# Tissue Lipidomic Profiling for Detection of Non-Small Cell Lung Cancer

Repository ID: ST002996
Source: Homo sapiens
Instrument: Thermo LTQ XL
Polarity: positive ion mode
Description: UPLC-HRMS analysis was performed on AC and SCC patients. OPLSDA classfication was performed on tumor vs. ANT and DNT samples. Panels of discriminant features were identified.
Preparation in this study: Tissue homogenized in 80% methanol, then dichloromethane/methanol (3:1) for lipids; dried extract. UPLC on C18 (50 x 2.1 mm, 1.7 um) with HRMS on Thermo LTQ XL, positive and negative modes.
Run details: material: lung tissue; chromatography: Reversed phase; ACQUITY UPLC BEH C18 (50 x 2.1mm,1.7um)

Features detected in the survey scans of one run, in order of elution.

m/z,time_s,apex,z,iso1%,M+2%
175.1482,746,5.5e5,-,-,-
603.5339,748,3.1e6,-,-,-
693.5428,748,1.7e6,-,-,-
665.4596,748,1.4e6,-,-,-
119.1068,748,9.2e5,-,-,-
563.5398,748,4.7e5,-,-,-
552.5712,749,1.9e6,1,55,-
356.3521,749,8.7e5,-,-,-
749.5329,749,7.2e5,-,-,-
722.5082,749,7.2e5,-,-,-
621.5442,749,6.1e5,-,-,-
162.0759,749,4.8e5,-,-,-
1135.7906,750,5.7e6,-,-,-
102.0917,750,4.4e6,-,-,-
856.6962,750,1.4e6,-,-,-
765.6421,750,1.0e6,-,-,-
872.6505,750,9.0e5,-,-,-
808.6658,750,5.3e5,-,-,-
103.1121,751,5.1e6,1,12,-
339.2891,751,4.8e6,-,-,-
640.5781,751,2.0e6,-,-,-
102.1281,751,1.7e6,-,-,-
226.1799,751,9.1e5,-,-,-
1117.7793,751,7.7e5,-,-,-
796.6634,751,7.7e5,-,-,-
321.3150,751,6.4e5,-,-,-
230.2476,751,5.7e5,-,-,-
312.3622,751,5.4e5,-,-,-
264.2685,751,5.4e5,-,-,-
336.3259,752,8.4e5,-,-,-
358.3677,752,7.2e5,-,-,-
366.1086,752,6.7e5,-,-,-
598.5767,752,6.0e5,-,-,-
283.2823,752,5.5e5,-,-,-
677.5873,752,4.4e5,-,-,-
402.1821,753,1.8e6,-,-,-
462.2974,753,1.6e6,-,-,-
453.3250,753,1.4e6,-,-,-
560.5014,753,9.4e5,-,-,-
750.5910,753,6.9e5,-,-,-
832.5816,753,6.2e5,-,-,-
360.3621,753,6.2e5,-,-,-
162.1123,753,4.7e5,-,-,-
660.5553,753,4.7e5,-,-,-
1136.7934,755,2.3e6,1,45,-
890.6615,755,7.8e5,-,-,-
136.0868,755,7.7e5,-,-,-
392.2915,755,6.2e5,-,-,-
360.1498,755,5.7e5,-,-,-
103.0951,755,5.0e5,-,-,-
566.5696,755,4.6e5,-,-,-
386.3530,756,7.1e5,-,-,-
123.0554,756,4.6e5,-,-,-
502.2927,757,9.7e5,-,-,-
727.5435,757,6.4e5,-,-,-
339.3449,758,6.3e6,-,-,-
365.1051,758,3.4e6,-,-,-
480.3081,758,3.4e6,1,25,-
828.6879,758,3.1e6,-,-,-
589.5551,758,2.9e6,1,44,-
778.6530,758,1.0e6,-,-,-
1156.7686,758,1.0e6,-,-,-
770.6490,758,9.3e5,-,-,-
352.3210,758,5.9e5,-,-,-
125.0710,758,5.9e5,-,-,-
274.2737,759,2.0e6,-,-,-
656.6182,759,1.5e6,1,44,-
799.6033,759,1.4e6,-,-,-
774.5986,759,1.4e6,1,61,-
604.6021,759,1.2e6,-,-,-
1116.7754,759,1.2e6,-,-,-
391.2839,759,7.2e5,-,-,-
104.0709,759,6.3e5,-,-,-
846.7130,759,5.7e5,-,-,-
182.6410,759,5.4e5,-,-,-
628.6022,759,5.3e5,-,-,-
578.5868,760,4.1e6,1,41,-
144.1018,760,1.2e6,-,-,-
171.1490,760,9.2e5,-,-,-
422.3029,762,1.1e6,-,-,-
310.3102,762,9.6e5,-,-,-
1130.7535,762,8.5e5,1,86,-
279.2318,762,6.6e5,-,-,-
343.2954,762,6.2e5,-,-,-
228.1957,763,1.8e6,-,-,-
442.4000,763,1.7e6,-,-,-
318.3002,763,1.5e6,-,-,-
794.5643,763,1.3e6,-,-,-
845.7101,763,1.2e6,-,-,-
599.5026,763,9.5e5,-,-,-
736.6087,763,6.9e5,-,-,-
428.3368,763,5.0e5,-,-,-
122.0813,764,5.7e6,-,-,-
1187.7494,764,9.3e5,-,-,-
291.2164,764,7.1e5,-,-,-
600.5699,764,6.0e5,-,-,-
406.3289,765,6.5e6,1,27,-
144.9820,765,1.3e6,-,-,-
1090.7603,765,1.1e6,1,78,-
261.2423,765,7.8e5,-,-,-
209.0808,765,4.6e5,-,-,-
762.6365,766,2.4e6,-,-,-
628.5522,766,1.2e6,-,-,-
825.6174,766,1.1e6,-,-,-
666.6396,766,1.0e6,-,-,-
354.3365,766,8.3e5,-,-,-
369.3513,766,7.3e5,-,-,-
104.1154,766,4.7e5,-,-,-
774.5389,766,4.6e5,-,-,-
832.6205,768,5.7e6,-,-,-
659.5006,768,3.2e6,1,53,-
858.6205,768,1.4e6,-,-,-
256.2632,768,6.8e5,-,-,-
777.6494,768,5.0e5,-,-,-
297.2421,768,4.7e5,-,-,-
849.7050,769,4.6e6,1,43,-
622.6127,769,8.6e5,-,-,-
723.5121,769,5.2e5,-,-,-
824.6149,770,2.0e6,-,-,-
802.6824,770,1.3e6,-,-,-
721.5063,770,1.2e6,-,-,-
149.0232,770,1.1e6,-,-,-
605.6051,770,6.5e5,-,-,-
833.6208,771,3.5e6,1,30,-
337.2734,771,1.5e6,-,-,-
763.6379,771,1.2e6,-,-,-
642.5800,771,7.0e5,-,-,-
803.6300,771,5.8e5,-,-,-
654.5663,772,1.4e6,-,-,-
369.4283,772,8.6e5,-,-,-
852.6417,773,2.2e6,-,-,-
388.3935,773,8.5e5,-,-,-
1111.7790,773,8.4e5,-,-,-
706.5733,775,5.7e6,1,40,-
328.3209,775,1.3e6,-,-,-
775.6676,775,1.1e6,-,-,-
426.3189,776,1.4e6,-,-,-
813.7868,777,5.4e6,-,-,-
851.6369,777,4.9e6,-,-,-
813.0657,777,2.2e6,1,51,-
871.7363,777,1.6e6,-,-,-
859.6228,777,7.3e5,-,-,-
621.5449,777,5.8e5,-,-,-
897.6363,777,4.9e5,-,-,-
853.6449,778,9.5e5,-,-,-
203.4181,780,5.3e6,2,13,-
203.6689,780,2.2e6,-,-,-
872.7408,780,1.2e6,-,-,-
186.0436,780,8.1e5,-,-,-
203.5458,780,7.3e5,-,-,-
813.0487,782,2.8e6,-,-,-
818.6985,782,1.7e6,-,-,-
274.0919,782,8.1e5,-,-,-
833.1589,783,9.6e5,-,-,-
813.4473,784,1.0e6,-,-,-
815.3141,786,1.5e6,-,-,-
814.6070,787,3.4e6,1,30,-
813.5588,787,2.5e6,-,-,-
734.5953,788,1.5e6,-,-,-
108.0795,788,5.9e5,-,-,-
280.2630,789,5.4e5,-,-,-
1148.3233,790,2.0e6,1,45,-
813.0697,790,1.7e6,-,-,-
954.7247,792,2.5e6,-,-,-
108.1914,792,5.7e5,-,-,-
630.6180,793,2.6e6,-,-,-
810.6532,794,3.6e6,-,-,-
1146.3228,794,1.4e6,-,-,-
1147.3240,795,1.9e6,-,-,-
788.0656,795,1.3e6,-,-,-
955.7266,795,1.2e6,-,-,-
196.9143,796,3.5e6,-,-,-
820.6961,796,1.9e6,-,-,-
197.1651,796,1.6e6,-,-,-
680.5812,796,1.5e6,1,59,-
184.0682,796,8.2e5,-,-,-
787.0793,798,2.0e6,-,-,-
867.6640,798,2.0e6,-,-,-
814.3334,798,1.8e6,1,54,-
828.6844,798,1.3e6,-,-,-
793.6388,798,1.3e6,-,-,-
946.7189,799,6.8e6,1,72,20
809.6513,799,5.6e6,-,-,-
787.5710,799,2.6e6,-,-,-
892.6768,799,2.4e6,1,54,-
787.7871,799,1.9e6,2,86,-
845.7139,799,1.6e6,-,-,-
788.2575,799,1.6e6,-,-,-
274.0917,799,1.1e6,-,-,-
577.5745,800,5.0e6,1,25,-
185.0765,800,3.1e6,-,-,-
762.6352,800,1.7e6,-,-,-
688.5874,800,1.5e6,1,69,-
604.5384,800,1.1e6,-,-,-
858.6199,800,1.1e6,-,-,-
789.2813,800,1.0e6,-,-,-
866.6637,802,3.4e6,-,-,-
771.6383,802,3.2e6,-,-,-
819.6898,802,3.2e6,-,-,-
813.0526,802,2.0e6,1,61,-
918.6928,802,1.2e6,1,66,-
843.6993,802,1.2e6,-,-,-
782.6442,802,1.2e6,-,-,-
633.6367,802,1.0e6,-,-,-
172.1330,802,6.0e5,-,-,-
864.6840,803,1.9e6,-,-,-
808.6639,803,1.4e6,-,-,-
797.5888,803,1.2e6,-,-,-
640.5774,803,8.4e5,-,-,-
742.5398,803,7.6e5,-,-,-
184.0691,803,7.5e5,-,-,-
773.6537,804,6.4e6,-,-,-
851.6708,804,3.4e6,-,-,-
672.6271,804,2.2e6,1,67,-
805.6795,804,1.5e6,-,-,-
656.5696,804,1.5e6,-,-,-
758.5696,804,1.2e6,-,-,-
705.6681,804,9.9e5,-,-,-
868.6783,805,7.5e6,1,40,16
760.6386,805,5.2e6,-,-,-
838.6665,805,3.6e6,-,-,-
784.6140,805,2.7e6,1,38,-
672.5929,805,2.6e6,-,-,-
818.6827,805,2.4e6,-,-,-
745.6215,805,1.7e6,-,-,-
912.7064,805,1.5e6,-,-,-
773.5898,805,8.1e5,-,-,-
783.6451,805,6.9e5,-,-,-
718.5734,806,5.3e6,1,52,-
102.0917,806,5.3e6,-,-,-
758.6017,806,3.2e6,-,-,-
631.5655,806,1.8e6,-,-,-
654.6169,806,1.2e6,-,-,-
566.5501,806,1.0e6,-,-,-
184.0775,806,8.6e5,-,-,-
840.6429,806,8.5e5,-,-,-
682.6336,806,8.4e5,-,-,-
599.5021,806,7.4e5,-,-,-
748.5826,807,7.3e6,1,36,16
818.5905,807,6.7e6,1,47,-
850.6300,807,4.7e6,1,74,26
825.6547,807,3.8e6,-,-,-
1110.7858,807,2.1e6,1,60,-
895.6959,807,2.0e6,1,89,-
668.5935,807,1.8e6,1,43,-
861.6764,807,1.8e6,1,50,-
798.6350,807,1.6e6,-,-,-
551.5032,807,1.0e6,-,-,-
627.5344,807,8.6e5,-,-,-
768.5859,807,8.4e5,-,-,-
760.2213,807,8.0e5,-,-,-
629.5486,807,7.7e5,-,-,-
815.5655,807,6.5e5,-,-,-
720.5887,809,7.6e6,1,48,-
736.5746,809,6.7e6,-,-,-
812.6141,809,4.6e6,-,-,-
744.5530,809,4.3e6,-,-,-
778.5740,809,2.5e6,1,53,-
794.6053,809,2.5e6,1,79,-
655.5660,809,2.2e6,-,-,-
704.6664,809,1.6e6,-,-,-
729.5619,809,1.5e6,-,-,-
832.6607,809,1.5e6,-,-,-
698.6074,809,1.1e6,-,-,-
759.2229,809,1.0e6,-,-,-
522.5970,809,9.9e5,-,-,-
751.5465,809,7.4e5,-,-,-
849.7058,811,5.9e6,1,69,19
622.6124,811,4.2e6,-,-,-
744.5894,811,4.0e6,1,65,-
1122.7869,811,3.8e6,1,51,-
593.5972,811,3.0e6,1,54,-
718.5373,811,2.2e6,-,-,-
731.6064,811,1.9e6,-,-,-
612.5562,811,1.0e6,-,-,-
796.6203,812,4.3e6,1,58,-
769.5552,812,2.6e6,-,-,-
806.6462,812,1.6e6,-,-,-
859.6375,812,1.2e6,-,-,-
928.7099,812,1.2e6,-,-,-
256.2631,812,7.5e5,-,-,-
800.6528,813,7.5e6,-,-,-
661.6110,813,6.0e6,1,37,21
844.6059,813,4.9e6,1,61,-
898.6514,813,4.6e6,1,56,-
596.5976,813,3.9e6,1,34,-
868.6043,813,2.3e6,1,57,-
770.6053,813,1.8e6,-,-,-
577.5189,813,1.5e6,-,-,-
773.6220,813,1.5e6,-,-,-
794.5647,813,1.4e6,-,-,-
776.5567,813,1.3e6,-,-,-
1056.2750,813,8.2e5,-,-,-
771.5706,813,7.9e5,-,-,-
391.2841,813,7.4e5,-,-,-
634.5851,813,7.4e5,-,-,-
365.1053,813,6.9e5,-,-,-
896.6356,814,2.5e6,1,59,-
745.5567,814,2.4e6,-,-,-
1154.8122,814,1.9e6,1,60,-
788.5442,814,1.9e6,1,46,-
832.6173,814,1.7e6,-,-,-
673.5736,814,9.1e5,-,-,-
721.5589,814,8.0e5,-,-,-
100.5221,814,4.6e5,-,-,-
103.1121,815,7.2e6,-,-,-
859.7248,815,6.4e6,1,44,18
666.6388,815,6.1e6,1,61,-
648.5917,815,1.3e6,-,-,-
200.4181,816,2.2e6,-,-,-
802.3008,816,1.4e6,-,-,-
1135.7888,816,8.5e5,-,-,-
640.6229,818,2.9e6,1,51,48
660.6285,818,2.6e6,-,-,-
960.7336,818,2.3e6,1,67,-
512.1975,818,1.6e6,-,-,-
690.2442,818,1.1e6,-,-,-
200.6689,818,1.1e6,-,-,-
801.0785,818,1.0e6,-,-,-
742.5390,818,8.5e5,-,-,-
722.5951,818,7.3e5,-,-,-
138.0548,818,6.9e5,-,-,-
823.6655,819,6.8e6,-,-,-
772.6201,819,3.1e6,-,-,-
366.1392,819,1.7e6,-,-,-
796.6646,819,1.4e6,-,-,-
184.0681,819,5.8e5,-,-,-
521.5120,819,5.4e5,-,-,-
590.5865,820,4.6e6,1,59,-
786.6564,820,2.2e6,-,-,-
674.6071,820,1.1e6,-,-,-
632.5688,820,1.0e6,-,-,-
665.6265,820,1.0e6,-,-,-
274.2737,820,8.8e5,-,-,-
830.6873,821,5.3e6,-,-,-
656.5945,821,1.4e6,-,-,-
812.5422,821,1.2e6,-,-,-
814.5609,821,1.2e6,-,-,-
100.5224,821,7.2e5,-,-,-
579.5341,823,3.2e6,1,31,-
752.6380,823,1.6e6,-,-,-
613.5572,823,9.3e5,-,-,-
900.6810,823,8.4e5,-,-,-
279.1589,823,8.4e5,-,-,-
341.3047,824,5.2e6,1,23,-
614.5719,824,4.5e6,1,38,-
619.5264,824,4.0e6,1,29,-
838.6302,824,2.5e6,1,66,-
661.5163,824,2.1e6,-,-,-
406.3290,824,1.7e6,-,-,-
313.2735,824,1.4e6,-,-,-
1058.2740,824,1.3e6,-,-,-
990.7438,824,1.0e6,-,-,-
628.3741,824,1.0e6,-,-,-
918.6930,824,9.7e5,-,-,-
442.4004,824,8.6e5,-,-,-
102.1281,824,7.9e5,-,-,-
667.5269,824,7.2e5,-,-,-
480.3080,824,6.5e5,-,-,-
172.1330,824,5.9e5,-,-,-
645.5422,825,7.9e6,1,36,-
605.5499,825,7.8e6,1,42,-
339.2891,825,4.4e6,1,22,-
664.6222,825,2.2e6,-,-,-
779.6586,825,1.5e6,-,-,-
126.3097,825,1.3e6,-,-,-
612.5565,825,1.2e6,-,-,-
1153.8276,825,1.2e6,-,-,-
365.1054,825,1.2e6,-,-,-
1057.2758,825,1.1e6,-,-,-
318.3002,825,1.0e6,-,-,-
126.4206,825,9.7e5,-,-,-
635.5007,825,7.8e5,-,-,-
871.6226,825,6.6e5,-,-,-
630.5796,825,5.6e5,-,-,-
780.6682,826,7.8e6,1,49,-
680.4794,826,7.3e6,1,50,14
764.6394,826,6.5e6,1,47,-
881.7138,826,5.9e6,-,-,-
666.6032,826,4.8e6,1,46,37
702.5429,826,4.5e6,-,-,-
738.6230,826,4.4e6,-,-,-
580.6022,826,3.7e6,-,-,-
721.5059,826,3.5e6,1,48,34
1118.7917,826,3.3e6,1,66,-
780.6329,826,2.4e6,1,54,-
721.6455,826,2.3e6,1,37,-
618.6179,826,2.1e6,-,-,-
1158.7849,826,1.5e6,-,-,-
367.3357,826,1.2e6,-,-,-
651.5668,826,9.9e5,-,-,-
692.5209,826,9.7e5,-,-,-
890.7004,826,8.7e5,-,-,-
604.5380,826,6.4e5,-,-,-
830.7094,828,6.9e6,-,-,-
805.7061,828,5.1e6,-,-,-
684.6497,828,3.6e6,1,61,-
734.6013,828,3.5e6,1,30,41
836.6452,828,3.0e6,-,-,-
682.5976,828,2.4e6,-,-,-
